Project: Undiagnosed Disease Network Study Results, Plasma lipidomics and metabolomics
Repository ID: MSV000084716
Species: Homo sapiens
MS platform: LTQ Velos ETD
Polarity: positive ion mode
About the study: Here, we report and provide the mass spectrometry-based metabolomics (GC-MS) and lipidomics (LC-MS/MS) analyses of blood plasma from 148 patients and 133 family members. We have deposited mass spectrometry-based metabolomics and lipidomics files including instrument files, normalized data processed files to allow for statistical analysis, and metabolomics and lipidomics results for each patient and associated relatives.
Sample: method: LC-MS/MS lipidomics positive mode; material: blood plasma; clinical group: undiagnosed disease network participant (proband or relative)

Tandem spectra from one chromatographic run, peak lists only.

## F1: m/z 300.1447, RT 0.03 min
# Mass  intensity (%)
283.2838  100
282.1148  40
168.1287  23
226.1987  17
240.2236  15
215.0547  8
241.1863  7
180.9306  6
264.2665  6
280.3468  5
108.9928  5
271.2452  5
255.2499  5
272.3288  4
111.1462  4
238.2616  4
115.9983  4
112.0313  3
183.1833  3

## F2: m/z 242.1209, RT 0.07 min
# Mass  intensity (%)
224.1137  100
201.0309  37
225.2143  27
182.0822  21
199.9991  14
114.9622  11
207.1954  10
157.0144  9
198.1745  8
184.1667  7
162.1533  6
179.8669  4
141.9623  3
82.0175  3

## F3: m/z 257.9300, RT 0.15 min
# Mass  intensity (%)
241.1514  100
216.8263  77
117.0449  40
198.0566  26
167.8128  26
197.0443  26
199.1458  21
182.9294  19
202.1809  18
86.1113  17
187.0782  15
185.9462  13
99.0094  11
140.0967  10
211.1473  9
86.9878  8
137.0670  8
205.1679  7
222.0785  6
147.1034  6
214.9805  5
200.1637  5
204.2018  5
229.0558  4
178.1466  4

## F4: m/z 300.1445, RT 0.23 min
# Mass  intensity (%)
283.2186  100
282.3520  69
240.2416  16
265.2634  8
258.2759  8
114.1506  6
254.1914  6
110.1202  5
201.2576  5
147.9825  4
103.1098  4
239.2006  4
167.2192  3
175.9471  3
96.9115  3
139.1489  3
106.0326  3

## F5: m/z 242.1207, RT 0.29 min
# Mass  intensity (%)
224.1019  100
225.0513  100
182.0980  83
205.9691  42
119.0233  36
206.9085  32
200.0085  25
201.0364  21
219.9185  21
152.0535  15
169.1417  15
72.0971  15
126.1490  14
133.0892  10
114.0276  9
135.1155  8
142.1289  6
215.1080  6
182.7866  5
88.0865  5
157.2072  5
128.0948  5
174.9237  4
184.1176  4

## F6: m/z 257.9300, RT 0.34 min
# Mass  intensity (%)
216.9452  100
240.1472  74
241.0234  67
239.0814  20
142.9820  17
99.0130  15
234.9394  15
213.1987  14
199.1066  13
144.0786  12
216.1646  11
230.1013  10
221.2562  10
110.9362  9
165.2049  7
58.9324  7
184.1994  7
142.0011  7
97.0083  6
215.1273  6
158.1584  6
104.1313  6
151.1821  5
139.8453  5
223.1059  4
98.0969  4
127.1299  3

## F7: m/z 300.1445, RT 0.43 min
# Mass  intensity (%)
283.1018  100
282.0725  51
283.8174  12
258.0219  9
269.0550  8
170.0480  7
255.2308  7
198.1232  6
212.1975  6
259.1434  6
226.1122  6
264.3112  5
194.2135  5
136.9646  5
254.3166  5
213.0977  5
240.2257  4
236.2539  4
237.2682  4
168.1236  4
181.0099  3
123.0675  3
256.1716  3

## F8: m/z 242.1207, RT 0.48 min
# Mass  intensity (%)
182.0200  100
225.0642  87
200.9169  63
199.8835  58
196.9359  29
142.0452  29
214.0760  19
123.1041  17
183.0640  17
116.0887  17
178.9989  16
110.9599  9
196.0796  9
128.0038  8
111.9980  7
186.2029  6
170.1882  6
160.8492  6
106.0861  6
93.0768  6
162.0925  5
197.9451  4
127.0143  4
114.0910  4

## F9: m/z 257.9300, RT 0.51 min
# Mass  intensity (%)
241.1843  100
240.1561  70
217.0814  51
216.1096  32
170.0669  21
239.2242  19
104.1065  18
197.0018  10
71.0978  9
144.0786  9
186.0621  9
88.1149  9
198.1356  8
86.1009  8
98.9759  8
214.0969  8
223.0163  7
168.0120  7
145.1107  7
159.1820  7
183.1154  6
117.0981  4
200.2198  4
212.2673  4
211.1807  3

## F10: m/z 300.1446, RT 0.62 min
# Mass  intensity (%)
283.1770  100
282.1948  69
258.1641  17
265.2835  11
284.1993  7
264.1445  7
240.0857  6
164.9696  6
259.1056  5
169.0345  5
255.2110  5
106.1192  5
125.0181  5
183.1691  5
186.0054  4
123.1118  4
256.8773  4
140.0705  4
135.1782  4
161.0788  3

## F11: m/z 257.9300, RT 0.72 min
# Mass  intensity (%)
241.0346  100
240.0570  42
198.0478  27
216.8830  21
226.0663  19
140.9561  12
139.1455  10
238.8409  9
167.1767  8
223.2451  8
229.2778  8
193.9676  8
178.1478  8
168.1266  8
235.0244  6
214.9676  5
155.0956  5
137.0034  4
145.1769  4
213.1129  4
230.2000  4
103.1003  4
212.1016  4
156.1120  3

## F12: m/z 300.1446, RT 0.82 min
# Mass  intensity (%)
283.1820  100
282.0920  72
255.8951  17
242.0625  17
241.2248  12
207.0529  11
110.9627  8
262.1015  8
165.1822  8
225.0344  6
106.0096  6
258.2177  6
268.2072  6
236.2285  6
158.9717  5
265.1335  5
218.0417  5
184.1739  4
168.0017  4
158.0223  4
253.1278  4
240.0863  3

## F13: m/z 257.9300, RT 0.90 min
# Mass  intensity (%)
240.2389  100
241.1696  68
239.1584  28
168.1391  27
223.0974  23
99.0902  21
216.1881  19
179.1035  18
182.9553  14
216.9971  13
211.1864  12
185.0302  11
111.1243  11
187.0421  10
222.1282  10
165.0815  8
197.1296  8
230.1908  7
175.1691  7
194.8525  7
136.0981  6
181.0797  5
159.0423  4
221.2660  4
120.9974  3
176.0166  3

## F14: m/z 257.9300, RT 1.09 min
# Mass  intensity (%)
240.1131  100
216.9735  85
241.2008  77
99.0217  19
196.9901  15
230.1526  13
175.1915  11
251.8559  10
130.0560  10
184.1096  9
110.8957  7
146.9748  7
173.0074  6
171.1916  6
198.2078  5
123.0970  5
108.0926  5
226.2594  5
242.1850  5
163.1196  4
211.1443  4
182.9627  4
106.0139  4
179.0274  4
213.0351  4
141.1501  3
170.1445  3

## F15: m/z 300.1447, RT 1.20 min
# Mass  intensity (%)
283.1315  100
282.2468  36
255.1918  11
181.0869  7
114.1061  6
258.1688  5
241.1612  4
168.2154  4
212.1790  4
208.1051  4
226.1087  3
167.0973  3
264.0810  3

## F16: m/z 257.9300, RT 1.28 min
# Mass  intensity (%)
241.1820  100
216.9785  92
201.2000  29
183.1601  26
198.1865  24
103.0410  17
199.1097  14
153.0857  14
182.1088  13
193.1049  12
123.0641  11
216.1139  10
200.1190  10
140.1071  10
197.2173  9
234.9490  9
170.9413  8
249.2246  7
130.1133  7
237.2863  7
126.9809  7
209.0459  5
239.1650  4
155.0777  4
113.1083  4
195.0951  4

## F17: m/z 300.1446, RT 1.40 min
# Mass  intensity (%)
283.1230  100
282.1454  27
241.1616  9
168.1870  8
239.9147  6
159.1788  5
272.0592  4

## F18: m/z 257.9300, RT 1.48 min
# Mass  intensity (%)
241.1708  100
217.0002  80
240.2632  67
239.0933  38
202.0624  20
197.9127  20
147.1264  14
226.1662  13
230.1707  12
98.9172  12
213.1295  11
166.8277  10
149.9135  10
154.0412  10
222.0801  9
175.0577  9
234.9119  9
97.0104  8
222.9207  6
225.1482  6
151.1297  6
149.1321  6
173.0205  5
121.1274  5
89.0335  4
199.0164  4
168.0983  4
141.1439  3

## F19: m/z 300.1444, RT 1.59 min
# Mass  intensity (%)
283.1176  100
282.1420  59
168.0788  12
254.1755  12
213.2194  10
155.8659  8
240.2790  8
126.0569  7
221.1997  6
264.2544  5
201.8549  5
226.1070  5
227.1758  5
242.1176  5
191.1126  4
114.1231  4
258.1853  4
255.0111  4
271.2934  4
123.1658  4
214.8995  3
265.3061  3
246.0971  3
280.3312  3
253.0072  3

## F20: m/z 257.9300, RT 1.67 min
# Mass  intensity (%)
241.2777  100
240.2057  74
216.7501  59
239.2958  30
123.1050  27
99.0925  26
147.1064  18
183.2318  16
210.1583  16
124.0914  15
201.0663  14
196.9428  13
139.9653  12
184.1546  11
214.8780  10
221.9982  7
86.1119  7
122.1491  7
168.0395  7
117.1130  5
100.9677  5
145.1074  5
97.0875  4
152.1927  3
156.1166  3

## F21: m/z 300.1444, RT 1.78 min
# Mass  intensity (%)
283.2074  100
282.2345  60
300.1411  11
229.2044  10
244.2229  9
168.0615  8
114.0305  7
254.1592  7
240.1518  7
243.1307  7
105.9813  5
255.1894  4
242.1487  4
224.0058  3

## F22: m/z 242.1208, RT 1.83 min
# Mass  intensity (%)
223.9902  100
181.9835  82
225.2474  76
196.2200  61
201.0000  40
206.0310  32
198.1115  25
114.0360  21
215.1313  16
122.0547  13
158.1678  12
112.9761  12
180.1720  9
184.0110  8
181.0088  8
207.2453  7
130.0401  6
121.0888  6
186.1138  6
101.9092  6
153.0100  5
149.8890  5
197.0194  4
185.0987  4
202.0092  4
109.9985  3
109.0437  3

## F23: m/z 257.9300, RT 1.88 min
# Mass  intensity (%)
241.2110  100
240.2883  46
239.1209  29
144.9830  18
188.0941  15
222.2472  15
163.9101  15
184.0146  13
168.1800  11
197.1066  11
212.1155  9
217.0338  9
234.9318  7
151.0989  6
191.0322  5
216.2573  5
160.8325  5
185.9236  5
214.9719  5
85.0162  4
159.1379  3

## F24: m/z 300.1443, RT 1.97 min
# Mass  intensity (%)
283.1631  100
282.2721  66
241.1180  21
240.2489  13
243.2677  9
205.2589  8
258.2524  8
236.9098  8
226.1565  7
265.2530  7
167.9440  6
264.1484  6
273.1453  6
190.1526  6
164.8671  5
162.0871  5
254.2366  5
162.9809  4
84.0919  3
259.2530  3
154.1220  3

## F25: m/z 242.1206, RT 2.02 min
# Mass  intensity (%)
224.1821  100
225.1079  66
200.9419  26
182.0505  25
200.0855  25
134.0223  20
196.0380  15
207.1406  13
164.1031  13
111.9391  12
196.9404  12
97.0899  11
178.0973  10
189.0520  10
126.1056  9
192.0053  8
222.0576  8
206.1087  8
157.0608  5
170.0742  5
116.0250  5
174.0288  4
183.1630  4
127.1120  4

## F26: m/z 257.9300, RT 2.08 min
# Mass  intensity (%)
240.1772  100
241.1233  72
216.9442  67
229.9715  54
239.1993  28
197.0628  27
170.1730  20
198.0326  15
184.1830  12
201.2328  12
117.1438  11
162.1037  10
215.9667  10
228.1190  9
89.1209  9
217.9829  8
187.1467  8
112.0258  8
175.8376  8
222.2499  7
183.0793  6
110.9744  6
196.2470  6
157.0929  5
177.8617  5
98.9670  4
86.0406  4
234.9499  4

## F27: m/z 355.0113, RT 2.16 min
# Mass  intensity (%)
336.9953  100
309.0471  64
295.0579  28
293.0037  20
263.2992  16
256.8836  15
281.1350  14
239.2591  12
245.2471  11
299.2592  10
310.3155  9
296.3692  8
313.2437  8
266.9351  8
231.2467  7
338.1335  7
311.1685  7
307.7834  5
277.1524  5
152.9282  4
255.1724  4
319.3399  4
182.1678  4
185.2242  3
83.1164  3
151.0383  3

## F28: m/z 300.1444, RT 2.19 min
# Mass  intensity (%)
283.1979  100
282.2033  63
256.2637  16
168.1726  14
184.1069  9
254.2641  9
242.2117  8
186.1739  6
257.9969  6
272.3414  5
258.9058  5
244.2036  5
229.0693  5
241.2542  5
264.1536  4
248.0808  4
100.1154  4
97.0815  4
72.0718  3
198.1415  3

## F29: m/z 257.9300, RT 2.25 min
# Mass  intensity (%)
240.0671  100
239.2646  69
241.1208  43
216.9092  36
226.2365  22
211.2318  22
212.0078  19
117.0751  17
214.1257  14
104.1044  14
139.0989  12
199.0851  11
222.2695  10
123.0013  10
229.9909  10
195.1390  10
151.1096  8
235.0192  8
175.0982  7
135.0669  7
125.1082  7
169.8301  6
179.1694  6
103.0515  5
183.0988  5
225.0230  5
215.9183  5
168.1562  5

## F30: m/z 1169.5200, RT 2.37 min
# Mass  intensity (%)
584.2023  100
585.1917  59
583.1981  58
297.0151  4

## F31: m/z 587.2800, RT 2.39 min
# Mass  intensity (%)
587.2763  100
300.1427  95
299.1399  70
301.1452  59
298.1270  23
297.1233  14
570.2480  9
288.1387  6
568.2626  6
287.1350  5
286.1286  4
464.2117  4
463.2070  4
572.2509  3
302.1442  3
285.1212  3
527.2524  3

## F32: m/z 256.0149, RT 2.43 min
# Mass  intensity (%)
195.1169  100
223.1881  37
239.2602  36
214.2632  29
150.1523  25
186.0302  23
238.2244  18
159.1484  18
170.1607  16
182.0855  15
150.9630  14
196.1859  10
165.1415  8
209.2273  6
135.8690  6
155.0197  6
162.0309  5
208.1266  3

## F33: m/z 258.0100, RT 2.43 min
# Mass  intensity (%)
240.2687  100
104.0416  90
211.0818  77
199.1568  46
213.1938  40
116.9919  40
212.1146  35
241.1142  31
216.7791  28
229.1661  20
132.0866  18
197.1016  14
117.9920  12
95.0966  12
201.1060  9
226.1039  7
210.1897  6
72.0873  6
192.9398  4
162.1686  4
113.0347  4

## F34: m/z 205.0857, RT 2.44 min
# Mass  intensity (%)
188.0709  100
146.0601  18
160.0604  11
145.0506  5
172.0709  3

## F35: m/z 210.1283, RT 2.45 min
# Mass  intensity (%)
192.0961  100
193.1022  48
191.0899  28
150.0855  17
151.0917  8
149.0793  5
164.1232  4
163.1172  3

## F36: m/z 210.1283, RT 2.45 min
# Mass  intensity (%)
192.0402  100
193.0295  51
191.0498  28

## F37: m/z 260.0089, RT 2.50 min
# Mass  intensity (%)
201.0535  100
243.1520  28
169.0723  26
160.1646  22
228.1874  12
241.1171  12
225.1087  10
242.1151  10
165.1950  9
60.0888  8
216.2103  7
219.1270  7
177.0239  6
204.2019  5

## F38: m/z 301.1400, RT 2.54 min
# Mass  intensity (%)
301.1433  100
240.2325  23
255.1130  17
283.1076  4
241.0971  2
272.1482  1

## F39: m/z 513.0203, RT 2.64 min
# Mass  intensity (%)
258.0124  100
256.0155  95
128.9533  12
450.3111  6
126.8981  6
314.7654  6
230.8886  6
426.1848  5
276.7498  5
466.3922  5
156.1730  5
138.9453  5
448.9875  5
425.0575  5
254.1049  5
123.1229  5

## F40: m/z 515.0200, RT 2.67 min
# Mass  intensity (%)
186.9957  100
104.9922  36
268.9987  36
258.0126  21
256.0159  5
260.0089  5
128.9539  5
268.9151  4

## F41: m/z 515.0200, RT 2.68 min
# Mass  intensity (%)
432.9372  100
258.0179  43
256.0169  12
351.0162  9
260.0673  9
497.3559  7
269.0287  5

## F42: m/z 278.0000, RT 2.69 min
# Mass  intensity (%)
260.2274  100
246.2162  66
259.2716  40
104.9177  37
146.0309  25
125.0043  24
196.1729  23
162.0125  20
214.2196  15
192.1089  14
194.2200  14
233.1954  14
241.9573  13
261.1264  12
236.2958  10
235.2406  9
152.1184  9
135.0394  9
249.1468  9
194.8640  9
191.0317  9
209.2422  8
231.2024  8
179.0331  8
164.0210  8
219.0293  7
95.0316  7
125.9774  6

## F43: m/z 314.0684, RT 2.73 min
# Mass  intensity (%)
128.9537  100
271.1664  69
274.9105  54
255.1609  37
272.1525  27
234.9192  25
257.2482  24
272.1646  23
230.1401  16
95.0856  13
178.0916  8
96.8830  7

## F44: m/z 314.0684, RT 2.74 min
# Mass  intensity (%)
255.9785  100
297.2020  71
255.1188  41
239.2658  29
296.2092  29
272.0149  21
257.1700  21
254.2046  20
123.0040  14
282.2498  13
240.1458  12
258.1558  11
286.3168  9
253.2920  8
83.1053  8
227.1760  8
232.8719  8
232.1324  7
249.1490  7
109.0638  7
137.0953  7
295.2504  7
195.0945  6
283.1070  6
85.0372  6
270.9967  6
181.1864  6
153.0745  6

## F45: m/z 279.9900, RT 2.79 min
# Mass  intensity (%)
206.1396  100
205.0232  25
148.9085  18
149.9728  14
263.2567  7
261.3066  5
262.2535  4
249.2156  3
180.2301  3

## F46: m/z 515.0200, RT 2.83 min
# Mass  intensity (%)
257.9856  100
260.0244  22
497.3631  21
256.1087  16
433.0597  9
259.1095  4
496.5752  4
498.3483  3
492.7924  3

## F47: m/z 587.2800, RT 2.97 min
# Mass  intensity (%)
300.1423  100
299.1392  64
301.1449  64
587.2758  4

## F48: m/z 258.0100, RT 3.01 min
# Mass  intensity (%)
198.1747  100
215.8136  35
241.1563  18
160.1262  15
159.1817  12
240.2380  10
98.9716  8
217.7927  8
230.2238  7
124.0837  5
64.9233  3
198.9453  3

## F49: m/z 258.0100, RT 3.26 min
# Mass  intensity (%)
258.0126  100
258.0985  37
257.0192  14
257.9395  2
257.2675  1
258.1438  1
258.0562  1
258.0705  1
257.9532  1
258.1680  1

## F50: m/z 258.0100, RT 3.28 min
# Mass  intensity (%)
241.1630  100
240.1520  77
85.0879  38
216.8698  29
216.2368  28
222.0469  26
221.1991  20
197.1966  13
215.1830  13
164.9472  12
184.1038  11
214.2180  10
88.0267  10
160.1162  10
155.1852  9
186.9226  9
198.0466  9
181.1666  8
132.1593  7
187.9553  7
194.1564  7
202.9149  6
228.8076  5
135.0767  5
141.1551  5
57.0276  3
167.0589  3

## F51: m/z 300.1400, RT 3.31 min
# Mass  intensity (%)
283.1366  100
282.2074  16
241.2015  15
240.0819  6
254.2553  6
215.1261  3
